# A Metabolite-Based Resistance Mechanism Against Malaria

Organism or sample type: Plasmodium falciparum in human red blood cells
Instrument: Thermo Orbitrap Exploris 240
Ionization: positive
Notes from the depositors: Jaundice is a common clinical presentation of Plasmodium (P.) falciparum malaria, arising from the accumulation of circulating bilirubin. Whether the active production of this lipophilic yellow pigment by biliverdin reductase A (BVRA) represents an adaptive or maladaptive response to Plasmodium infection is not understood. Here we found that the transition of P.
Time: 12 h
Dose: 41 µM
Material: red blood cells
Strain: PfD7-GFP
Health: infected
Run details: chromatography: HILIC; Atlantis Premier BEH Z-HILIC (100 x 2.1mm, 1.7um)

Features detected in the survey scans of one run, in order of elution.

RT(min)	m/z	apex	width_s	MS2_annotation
7.13	117.0737	3.0e6	6
7.16	121.0871	9.8e6	6
7.16	203.2226	7.3e5	11
7.16	146.1649	6.7e5	11	spermidine, C7H19N3 [M+H]+
7.16	255.0972	6.4e5	11	C11H15N2O5 [M]+
7.18	132.1017	6.3e5	19	C6H14NO2+
7.19	74.0963	6.0e6	6
7.29	74.0963	8.1e6	4
7.30	111.0915	1.5e6	18	C6H11N2+
7.33	255.0972	8.1e5	6
7.36	84.9110	1.4e6	5
7.36	144.1017	7.4e5	7	C7H14NO2+
7.39	111.0914	1.5e6	12	C6H11N2+
7.39	118.0860	8.9e5	9
7.41	84.9110	1.9e6	3
7.41	86.9084	8.4e5	6
7.43	74.0963	9.2e6	11
7.46	84.9110	1.9e6	4
7.46	146.1649	7.9e5	6	spermidine, C7H19N3 [M+H]+
7.47	203.2226	9.5e5	7	Spermine, C10H26N4 [M+H]+
7.49	229.1542	2.5e7	6
7.49	122.9242	1.5e6	3
7.50	162.1122	2.2e7	5	C7H16NO3+
7.50	200.0680	4.3e6	5
7.50	163.1155	1.8e6	5
7.50	267.1101	1.4e6	5
7.53	279.1100	8.8e5	7
7.55	182.0808	1.8e6	9	C9H12NO3+
7.56	257.9925	6.5e5	12
7.61	122.9242	2.2e7	6
7.64	262.1281	1.7e6	5	CAR 4:1;O2, C11H19NO6 [M+H]+
7.70	122.9243	3.3e7	9
7.70	542.7301	7.9e6	9
7.70	710.6524	1.9e6	10
7.70	104.0703	1.5e6	4	gamma-Aminobutyric acid, C4H9NO2 [M+H]+
7.72	290.8467	4.5e7	11
7.72	206.8854	2.0e7	12
7.72	458.7690	1.1e7	10
7.72	374.8078	7.1e6	10
7.72	626.6912	3.3e6	9
7.72	79.9895	2.1e6	11
7.72	131.1175	1.7e6	3	1-Piperazineethanol, C6H14N2O [M+H]+
7.72	794.6134	1.0e6	10
7.72	546.7259	7.9e5	8
7.72	462.7648	7.5e5	10
7.73	294.8428	1.4e6	11
7.75	131.1175	1.1e7	5	1-Piperazineethanol, C6H14N2O [M+H]+
7.75	104.0703	1.1e6	8	gamma-Aminobutyric acid, C4H9NO2 [M+H]+
7.78	74.0962	2.5e6	7
7.80	79.9895	1.1e6	4
7.83	111.0914	1.2e6	5	C6H11N2+
7.84	74.0962	6.9e6	3
7.86	74.0963	7.2e6	4
7.86	203.2226	3.0e6	23	Spermine, C10H26N4 [M+H]+
7.89	162.1121	1.7e6	8	C7H16NO3+
7.89	132.1016	6.2e5	21	C6H14NO2+
7.94	229.1542	1.2e6	14
7.95	74.0962	9.3e6	5
7.95	146.1649	1.5e6	29	spermidine, C7H19N3 [M+H]+
7.95	144.1016	7.4e5	13	C7H14NO2+
8.00	111.0915	1.4e6	7	C6H11N2+
8.01	192.1227	2.0e6	8	C8H18NO4+
8.03	111.0914	1.5e6	7	C6H11N2+
8.04	74.0962	9.8e6	3
8.09	241.1542	9.8e5	29	C12H21N2O3+
8.18	74.0963	1.1e7	5
8.28	74.0963	1.2e7	7
8.28	176.1278	5.3e6	9	C8H18NO3+
8.28	118.0860	6.3e5	32	C5H12NO2+
8.28	194.1172	6.1e5	12
8.36	713.0658	1.2e6	6
8.36	711.0687	9.9e5	6
8.43	74.0963	8.7e6	6
8.45	314.7790	1.2e6	4
8.45	198.8619	9.6e5	4
8.45	196.8648	9.2e5	4
8.45	312.7819	7.6e5	4
8.45	316.7760	7.4e5	4
8.45	430.6960	6.1e5	4
8.45	432.6931	6.1e5	4
8.46	82.9447	4.9e6	6
8.46	206.8936	2.4e6	5
8.46	208.8907	1.6e6	5
8.46	334.8365	8.9e5	5
8.46	324.8077	8.3e5	4
8.46	332.8395	8.0e5	5
8.46	392.7951	6.8e5	4
8.46	148.9350	6.6e5	3
8.48	216.9224	1.9e7	6
8.48	80.9477	1.5e7	5
8.48	342.8682	2.0e6	5
8.48	344.8653	1.5e6	5
8.48	274.8810	1.0e6	5
8.48	400.8268	9.7e5	4
8.48	402.8239	9.0e5	4
8.48	468.8141	7.6e5	5
8.48	276.8780	7.4e5	5
8.48	470.8111	6.4e5	5
8.49	90.9765	2.7e7	5
8.49	64.0156	1.7e7	7
8.49	352.8970	5.6e6	6
8.49	284.9097	3.0e6	6
8.49	410.8556	2.1e6	6
8.49	478.8429	1.4e6	6
8.49	546.8301	1.1e6	5
8.49	614.8173	7.2e5	6
8.51	420.8844	4.3e6	6
8.51	488.8717	2.9e6	6
8.51	556.8589	1.8e6	6
8.52	226.9512	6.0e7	7
8.52	90.9764	2.9e7	6
8.52	158.9638	1.3e7	7
8.52	362.9258	1.2e7	6
8.52	294.9384	9.1e6	7
8.52	430.9131	8.3e6	6
8.52	498.9004	4.5e6	6
8.52	566.8876	2.7e6	6
8.52	624.8461	1.2e6	7
8.52	692.8334	7.9e5	6
8.54	634.8749	1.6e6	6
8.54	702.8622	8.9e5	6
8.59	64.0157	8.0e6	4
8.60	74.0963	9.2e6	5
8.60	203.2227	1.4e6	18	Spermine, C10H26N4 [M+H]+
8.62	64.0157	5.8e6	4
8.63	111.0915	1.6e6	7	C6H11N2+
8.65	74.0963	1.2e7	4
8.65	146.1650	1.6e6	8	spermidine, C7H19N3 [M+H]+
8.66	74.0963	1.2e7	4
8.68	111.0915	1.6e6	3	C6H11N2+
8.69	74.0963	1.4e7	6
8.80	132.0653	1.4e6	4
8.82	132.0765	8.2e5	3	C4H10N3O2+
8.85	74.0963	1.5e7	4
8.86	111.0915	1.6e6	11	C6H11N2+
8.88	132.0765	1.7e7	4
8.88	203.2228	9.2e5	16	Spermine, C10H26N4 [M+H]+
8.89	74.0963	1.5e7	19
8.93	132.0657	3.3e6	9
8.94	262.1283	1.1e6	6	CAR 4:1;O2, C11H19NO6 [M+H]+
8.96	111.0915	1.3e6	4	C6H11N2+
8.97	90.0548	1.7e6	6	C3H8NO2+
9.00	176.0404	7.0e5	6
9.02	132.0766	4.4e7	9
9.02	263.1459	5.5e6	6	C8H19N6O4+
9.02	170.0324	3.9e6	7
9.02	154.0585	3.5e6	8
9.02	133.0798	1.9e6	11
9.02	285.1278	1.7e6	6
9.02	416.1972	1.0e6	6
9.05	90.0548	2.0e6	9	C3H8NO2+
9.06	111.0915	1.5e6	6	C6H11N2+
9.11	111.0915	1.3e6	9	C6H11N2+
9.14	74.0963	1.4e7	7
9.16	74.0963	1.4e7	5
9.22	120.0653	1.7e6	8	C4H10NO3+
9.25	74.0963	1.5e7	6
9.28	146.1650	1.2e6	26	spermidine, C7H19N3 [M+H]+
9.30	74.0963	1.5e7	7
9.31	74.0963	1.6e7	4
9.34	74.0963	1.6e7	3
9.36	111.0915	1.3e6	7	C6H11N2+
9.42	74.0963	1.6e7	7
9.47	279.6858	1.3e6	15
9.54	283.0694	7.6e5	6
9.56	521.1678	7.3e5	5
9.57	261.0875	1.9e7	9	C8H18N2O4S [M+Na]+
9.57	277.0614	1.6e7	8
9.57	759.2661	6.1e5	6
9.59	166.0530	7.9e5	10	Methionine sulfoxide, C5H11NO3S [M+H]+
9.61	737.2839	1.2e7	16
9.61	499.1857	1.2e7	17
9.61	284.1634	7.0e6	18
9.61	515.1596	5.7e6	17	C16H36KN4O8S2+
9.61	533.1233	2.1e6	16
9.61	737.7853	9.8e5	6
9.62	535.1183	9.6e5	15
9.64	753.2578	3.0e6	14
9.64	772.2226	6.1e5	14
9.65	242.1046	3.0e6	12
9.65	239.0930	1.4e6	10
9.65	845.3418	1.3e6	11
9.65	404.1511	8.5e5	11
9.67	239.0976	5.8e6	11
9.67	239.1159	2.5e6	13
9.67	239.1205	1.0e6	6
9.68	240.1025	4.5e6	11
9.68	771.2215	1.5e6	14
9.68	477.1815	1.4e6	11
9.70	239.1056	8.1e8	11
9.70	240.1053	4.4e6	11
9.71	477.2038	1.9e8	11	C16H37N4O8S2+
9.71	715.3020	3.2e7	9
9.71	834.3510	2.3e6	9
9.71	79.4785	1.0e6	9
9.71	853.3285	7.9e5	11
9.71	773.2170	6.0e5	14
9.73	530.1150	1.2e6	11
9.75	239.1119	3.6e6	13
9.76	239.0863	7.0e5	10
9.78	74.0963	8.5e6	6
9.78	534.1212	7.4e5	16
9.79	198.1233	1.2e6	3
9.79	737.7856	8.5e5	6
9.81	283.1430	6.7e6	7
9.81	297.1586	1.6e6	6
9.84	198.1234	6.8e6	4
9.84	147.0762	1.4e6	4
9.84	146.1650	1.3e6	4	spermidine, C7H19N3 [M+H]+
9.84	111.0915	1.2e6	6	C6H11N2+
9.85	74.0963	1.5e7	4
9.85	220.1053	6.7e5	3
9.87	74.0963	1.5e7	3
9.87	332.3307	1.5e6	327	C23H42N [M]+
9.88	220.1053	1.5e6	5
9.90	74.0963	1.5e7	4
9.90	198.1234	1.1e7	11
9.90	199.1268	1.1e6	13
9.90	236.0793	8.6e5	6
9.93	74.0963	1.4e7	5
9.95	130.0497	4.1e6	5
9.95	148.0795	1.3e6	5
10.01	147.0762	3.2e7	8	Glutamine, C5H10N2O3 [M+H]+
10.01	130.0497	5.9e6	6
10.01	169.0581	2.7e6	8
10.01	212.1391	7.7e5	8	C10H18N3O2+
10.01	84.0442	6.7e5	8	C4H6NO+
10.02	74.0963	1.2e7	4
10.02	185.0320	1.9e6	8
10.04	191.0400	7.2e5	6
10.07	74.0962	1.3e7	4
10.13	74.0963	1.5e7	6
10.13	133.0606	2.2e6	4
10.21	74.0963	1.5e7	10
10.21	146.1650	1.8e6	22	spermidine, C7H19N3 [M+H]+
10.22	133.0605	6.3e6	5
10.24	74.0963	1.4e7	4
10.24	258.1097	1.3e7	6	C8H21NO6P+
10.24	133.0606	6.2e6	7
10.25	296.0655	2.4e6	6	C8H20NO6P [M+K]+
10.25	280.0916	2.3e6	6	C8H20NO6P [M+Na]+
10.27	106.0497	1.2e6	7
10.27	263.0823	8.7e5	9
10.28	74.0963	1.4e7	10
10.30	146.1650	1.8e6	6	spermidine, C7H19N3 [M+H]+
10.30	111.0915	1.1e6	6	C6H11N2+
10.35	74.0963	1.5e7	5
10.39	74.0963	1.5e7	6
10.44	74.0963	1.5e7	4
10.47	74.0963	1.5e7	6
10.47	111.0915	1.1e6	14	C6H11N2+
10.58	74.0963	1.5e7	5
10.64	146.1650	8.8e5	9	spermidine, C7H19N3 [M+H]+
10.64	230.1132	7.1e5	8
10.67	74.0963	1.4e7	7
10.67	111.0915	1.1e6	13	C6H11N2+
10.70	74.0963	1.4e7	6
10.72	195.0795	7.4e5	8	C6H15N2O3S+
10.78	74.0963	1.5e7	4
10.78	111.0915	1.0e6	19	C6H11N2+
10.84	74.0963	1.4e7	12
10.84	176.1027	6.4e5	8	Citrulline, C6H13N3O3 [M+H]+
10.93	203.1500	1.1e6	6	C8H19N4O2+
10.96	198.1234	1.2e6	10
10.98	148.0603	2.0e7	5	glutamic acid, C5H9NO4 [M+H]+
11.00	130.0497	1.4e6	7
11.00	149.0635	1.1e6	7
11.00	153.0770	7.3e5	7
11.01	417.1975	1.7e6	6
11.04	74.0963	1.4e7	6
11.06	375.2233	2.3e6	9
11.09	74.0963	1.3e7	4
11.09	111.0915	8.7e5	6	C6H11N2+
11.16	74.0963	1.3e7	4
11.20	74.0963	1.5e7	10
11.21	111.0915	9.7e5	36	C6H11N2+
11.27	347.0935	1.9e6	7	C10H23N2O7S2+
11.33	308.0906	1.6e7	7
11.33	74.0963	1.3e7	4
11.33	330.0725	1.4e6	9
11.43	74.0963	1.4e7	4
11.47	74.0963	1.4e7	5
11.55	74.0963	1.4e7	5
11.57	74.0963	1.4e7	10
11.71	206.1516	4.1e6	23
11.71	185.1281	9.6e5	10
11.72	369.2490	4.6e6	14	C18H33N4O4+
11.74	74.0963	1.4e7	14
11.83	357.2491	2.5e7	14
11.83	179.1282	5.9e6	14
11.86	214.6467	6.0e5	11
11.87	349.0539	5.7e6	16	Inosine-5'-monophosphate, C10H13N4O8P [M+H]+
11.89	371.0357	6.4e5	17
11.89	134.0446	6.2e5	7	Aspartic acid, C4H7NO4 [M+H]+
11.94	74.0963	1.3e7	11
11.97	111.0915	8.2e5	20	C6H11N2+
12.11	74.0963	1.2e7	4
12.11	156.0765	1.1e7	8
12.11	162.0966	3.5e6	8
12.12	146.1649	1.3e6	15	spermidine, C7H19N3 [M+H]+
12.17	74.0963	1.1e7	5
12.21	74.0963	1.2e7	11
12.21	111.0915	8.4e5	187	C6H11N2+
12.23	189.1594	2.4e7	9	Nepsilon,nepsilon,nepsilon-trimethyllysine, C9H20N2O2 [M+H]+
12.23	190.1627	2.4e6	9
12.24	123.0550	2.9e6	5	C6H7N2O+
12.29	686.0973	7.2e5	12
12.31	664.1154	3.3e7	7
12.31	73.7911	1.4e6	6
12.32	123.0550	7.9e6	4
12.32	225.1264	6.6e5	8
12.34	123.0551	9.3e6	10	C6H7N2O+
12.37	484.2760	1.8e6	10
12.37	243.1433	8.3e5	6
12.41	242.6416	4.1e6	9
12.43	246.1809	2.9e6	8	C11H24N3O3+
12.46	74.0963	1.2e7	5
12.46	123.0551	5.2e6	5
12.49	74.0963	1.2e7	4
12.55	123.0551	3.5e6	7
12.63	74.0963	1.2e7	5
12.75	123.0551	1.7e6	4	Nicotinamide, C6H6N2O [M+H]+
12.75	188.1755	9.2e5	9	N1-Acetylspermidine, C9H21N3O [M+H]+
12.77	74.0963	1.2e7	4
12.79	175.1186	6.1e5	4	Arginine, C6H14N4O2 [M+H]+
12.88	74.0963	1.2e7	5
12.92	74.0963	1.1e7	13
12.94	399.1440	1.6e6	7	S-adenosyl-L-methionine, C15H22N6O5S [M+H]+
13.00	473.1191	6.6e6	7	C14H27N4O10P2+
13.03	184.0730	1.1e6	6	C5H15NO4P+
13.08	175.1187	1.1e8	5
13.08	181.1388	9.0e6	6
13.08	176.1220	7.1e6	6
13.09	176.1157	1.6e6	6
13.09	349.2302	7.3e5	6	C12H29N8O4+
13.14	74.0963	1.1e7	8
13.19	184.0730	2.7e6	9	C5H15NO4P+
13.20	74.0963	1.1e7	5
13.26	431.0721	7.3e5	7
13.28	184.0730	3.9e6	6	C5H15NO4P+
13.31	336.0474	1.5e6	24	C11H14NO9P [M+H]+
13.34	184.0730	5.2e6	4	C5H15NO4P+
13.36	147.1126	3.2e6	4
13.36	153.1327	8.0e5	4
13.37	84.0806	1.0e6	9
13.40	147.1126	6.2e6	6
13.40	153.1327	1.6e6	6
13.40	130.0860	6.9e5	7	C6H12NO2+
13.42	184.0730	6.6e6	6	C5H15NO4P+
13.60	489.1139	1.1e6	7	Citicoline, C14H27N4O11P2 [M]+
13.65	74.0963	1.0e7	18
13.67	184.0730	7.4e6	20	C5H15NO4P+
13.68	133.0969	2.8e6	4
13.70	146.1649	1.9e6	4	spermidine, C7H19N3 [M+H]+
13.71	116.0704	2.6e6	4	C5H9NO2 [M+H]+
13.71	351.2055	6.7e5	7
13.74	133.0969	1.7e7	5
13.76	133.0970	1.7e7	6
13.76	116.0704	4.2e6	6	C5H9NO2 [M+H]+
13.76	115.0864	1.9e6	7	C5H11N2O+
13.76	70.0650	7.3e5	8
13.77	146.1649	1.5e7	6	spermidine, C7H19N3 [M+H]+
13.77	147.1683	1.2e6	6
13.85	74.0963	9.5e6	9
13.91	74.0963	9.9e6	9
13.99	184.0730	6.4e6	33	C5H15NO4P+
14.00	146.1649	1.9e6	24	spermidine, C7H19N3 [M+H]+
14.02	74.0963	9.3e6	3
14.02	447.0670	1.3e6	7
14.06	74.0963	9.7e6	8
14.31	74.0963	9.6e6	8
14.43	74.0963	9.1e6	13
14.43	665.0996	1.5e6	11
14.51	309.1652	8.8e5	10	C12H25N2O7+
14.53	89.1071	2.3e6	4
14.57	72.0806	5.7e6	7
14.57	89.1071	3.4e6	6
14.68	74.0963	8.3e6	4
14.77	74.0963	7.3e6	11
15.08	74.0963	7.3e6	12
15.19	74.0963	7.0e6	5
15.78	757.4514	1.5e6	15
15.80	890.9999	2.6e6	67
15.80	840.4999	8.4e5	8
15.80	891.2355	6.6e5	24
15.82	890.8822	4.8e6	37
15.82	840.9999	1.4e6	5
15.82	252.1627	8.5e5	8
15.83	613.1583	1.3e7	9
15.83	890.6468	4.7e6	71
15.83	797.0010	4.0e6	74
15.83	796.8957	3.1e6	66
15.83	891.1178	1.6e6	22
15.85	890.9412	3.4e6	61
15.85	841.6117	2.5e6	73
15.85	841.0558	2.4e6	63
15.85	841.6672	1.7e6	46
15.85	635.1403	7.4e5	12
15.86	890.7057	5.0e6	120
15.86	890.5880	3.7e6	64
